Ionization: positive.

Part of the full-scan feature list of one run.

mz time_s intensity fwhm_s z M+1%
223.992 823 2.3e1 3 - -
711.216 824 3.8e1 7 - -
536.195 824 3.5e1 10 - -
113.016 824 2.8e1 20 - -
1022.476 824 2.4e1 4 - -
641.118 824 1.6e1 5 - -
538.199 824 3.0e1 5 - -
543.188 824 2.3e1 3 - -
467.278 825 2.1e1 4 - -
468.398 825 1.7e1 4 - -
521.229 825 1.4e1 8 - -
141.001 826 3.2e1 4 - -
1022.453 826 1.8e1 3 - -
540.693 826 1.7e1 4 - -
304.980 826 4.4e1 8 - -
542.189 827 3.6e1 4 - -
182.970 827 3.3e1 5 - -
685.122 827 2.1e1 4 - -
292.115 827 1.5e1 5 - -
117.965 827 1.2e1 6 - -
313.266 827 3.1e1 7 - -
438.390 827 1.7e1 4 - -
512.223 828 2.5e1 4 - -
300.986 828 2.3e1 6 - -
790.586 828 1.6e1 5 - -
742.475 828 1.5e1 4 - -
101.073 829 2.6e1 12 - -
139.991 829 6.6e1 87 - -
639.131 829 2.0e1 5 - -
408.368 829 1.9e1 4 - -
158.970 829 1.8e1 4 - -
579.204 829 1.4e1 3 - -
580.231 830 2.1e1 3 - -
746.569 830 1.6e1 9 - -
111.521 831 4.9e1 12 - -
243.886 831 2.9e1 5 - -
112.517 831 2.7e1 6 - -
1022.466 831 1.6e1 3 - -
186.981 831 3.2e1 10 - -
542.201 831 2.0e1 6 - -
141.986 832 3.4e1 6 - -
113.965 832 2.3e1 4 - -
186.986 833 2.7e1 5 - -
243.887 833 3.0e1 4 - -
139.993 834 6.4e1 6 - -
484.284 834 2.5e1 3 - -
457.227 834 1.3e1 7 - -
435.249 835 1.6e1 3 - -
110.019 835 2.3e1 13 - -
137.966 835 1.4e1 5 - -
223.990 836 1.8e1 4 - -
313.905 836 1.3e1 3 - -
491.178 836 2.1e1 9 - -
145.954 837 2.6e1 4 - -
158.964 837 1.8e1 8 - -
270.602 837 1.3e1 6 - -
113.968 838 1.9e1 14 - -
143.963 839 5.9e1 50 - -
505.265 839 2.4e1 4 - -
142.995 839 1.9e1 8 - -
182.970 841 3.5e1 16 - -
223.995 841 2.2e1 5 - -
184.990 842 6.1e1 27 - -
145.956 842 2.7e1 3 - -
101.071 843 2.4e1 5 - -
101.010 843 1.6e1 16 - -
313.917 843 1.3e1 5 - -
243.887 844 3.9e1 8 - -
115.965 844 2.6e1 4 - -
110.022 844 2.2e1 4 - -
457.229 846 1.3e1 2 - -
590.576 846 1.3e1 9 - -
790.589 846 1.3e1 4 - -
338.149 847 4.5e1 4 - -
145.958 847 2.2e1 4 - -
245.884 847 2.0e1 10 - -
334.159 847 1.8e1 8 - -
332.156 847 3.9e1 6 - -
339.152 847 2.3e1 4 - -
332.150 848 3.4e1 8 - -
113.017 848 3.3e1 25 - -
101.074 848 2.4e1 5 - -
109.105 848 2.1e1 6 - -
110.018 848 1.6e1 5 - -
333.154 849 5.1e1 5 - -
141.986 849 3.5e1 5 - -
466.439 849 1.8e1 3 - -
243.892 850 5.3e1 4 - -
718.277 850 1.2e1 2 - -
141.960 850 2.4e1 3 - -
570.459 850 1.5e1 4 - -
269.080 850 1.5e1 7 - -
337.278 851 3.3e1 8 - -
115.970 851 3.2e1 6 - -
712.478 851 1.7e1 9 - -
113.971 851 1.4e1 5 - -
497.311 852 2.1e1 4 - -
284.913 852 1.7e1 2 - -
491.179 852 1.7e1 4 - -
549.422 853 2.2e1 3 - -
182.966 853 4.0e1 9 - -
531.408 854 5.1e1 9 - -
733.460 854 3.0e1 3 - -
384.193 854 2.1e1 5 - -
110.020 854 1.7e1 11 - -
734.453 854 1.3e1 7 - -
141.987 855 4.0e1 3 - -
223.994 855 2.8e1 16 - -
186.984 855 2.6e1 5 - -
532.418 855 2.6e1 5 - -
245.890 855 2.0e1 8 - -
549.444 855 2.0e1 4 - -
110.016 855 1.6e1 5 - -
113.967 856 1.5e1 10 - -
115.966 857 3.7e1 3 - -
263.238 857 1.9e1 4 - -
140.997 857 4.0e1 13 - -
284.916 858 1.7e1 3 - -
617.416 858 1.3e1 4 - -
182.970 858 4.0e1 7 - -
223.990 858 2.2e1 6 - -
101.512 858 1.4e1 8 - -
184.991 859 5.6e1 10 - -
526.437 859 1.9e1 4 - -
115.969 859 2.9e1 6 - -
245.884 859 2.1e1 12 - -
101.011 859 1.7e1 8 - -
482.412 859 1.5e1 3 - -
138.981 859 1.3e1 8 - -
337.284 860 2.2e1 5 - -
279.245 860 1.3e1 4 - -
613.225 861 2.1e1 7 - -
550.537 861 1.3e1 2 - -
100.013 861 2.2e1 19 - -
594.610 861 1.4e1 4 - -
186.984 862 2.9e1 5 - -
286.909 862 1.3e1 3 - -
641.105 862 1.7e1 3 - -
112.518 863 3.4e1 46 - -
302.976 863 1.8e1 5 - -
110.021 863 1.7e1 19 - -
540.554 863 1.6e1 4 - -
143.962 864 6.4e1 23 - -
537.201 865 2.7e1 5 - -
685.127 865 2.3e1 5 1 52
536.529 865 1.4e1 3 - -
269.103 866 1.6e1 5 - -
313.281 866 1.4e1 6 - -
142.991 866 1.6e1 5 - -
590.569 866 1.3e1 4 - -
337.277 867 2.2e1 6 - -
115.966 867 2.1e1 8 - -
182.963 867 2.8e1 4 - -
184.990 868 6.6e1 16 - -
947.540 868 2.8e1 7 - -
536.191 868 2.7e1 10 - -
484.278 868 2.3e1 3 - -
1022.459 868 2.2e1 6 - -
312.267 868 5.8e1 21 - -
542.196 868 3.1e1 20 - -
528.339 868 2.2e1 5 - -
480.459 868 1.3e1 6 - -
502.225 869 2.8e1 16 2 46
503.235 869 2.2e1 5 - -
467.284 869 4.9e1 4 - -
1021.472 869 3.4e1 9 1 52
433.246 869 2.7e1 4 - -
512.233 869 2.1e1 5 - -
506.264 870 4.6e1 4 1 29
270.605 870 4.5e1 14 - -
685.140 870 3.1e1 6 - -
987.524 870 2.9e1 11 - -
538.543 870 2.2e1 4 - -
165.992 870 1.8e1 3 - -
578.569 870 1.3e1 6 - -
544.179 870 1.3e1 5 - -
271.599 871 2.2e1 5 - -
272.102 871 1.6e1 6 - -
538.200 871 1.6e1 4 - -
521.233 871 1.2e1 9 - -
966.545 871 4.3e1 9 - -
988.527 871 1.8e1 4 - -
270.601 872 4.9e1 16 - -
511.231 872 3.5e1 10 - -
639.132 872 3.5e1 6 - -
687.114 872 1.4e1 5 - -
482.478 872 1.8e1 3 - -
528.340 873 2.3e1 3 - -
596.608 873 1.7e1 4 - -
142.992 873 1.4e1 7 - -
518.474 873 1.8e1 6 - -
291.610 873 1.7e1 11 - -
592.583 873 1.3e1 8 - -
578.201 874 3.5e1 6 - -
532.488 874 1.3e1 4 - -
511.239 874 3.5e1 15 - -
512.239 874 2.7e1 4 - -
511.733 874 2.3e1 12 - -
269.107 875 1.5e1 5 - -
101.011 875 1.4e1 12 - -
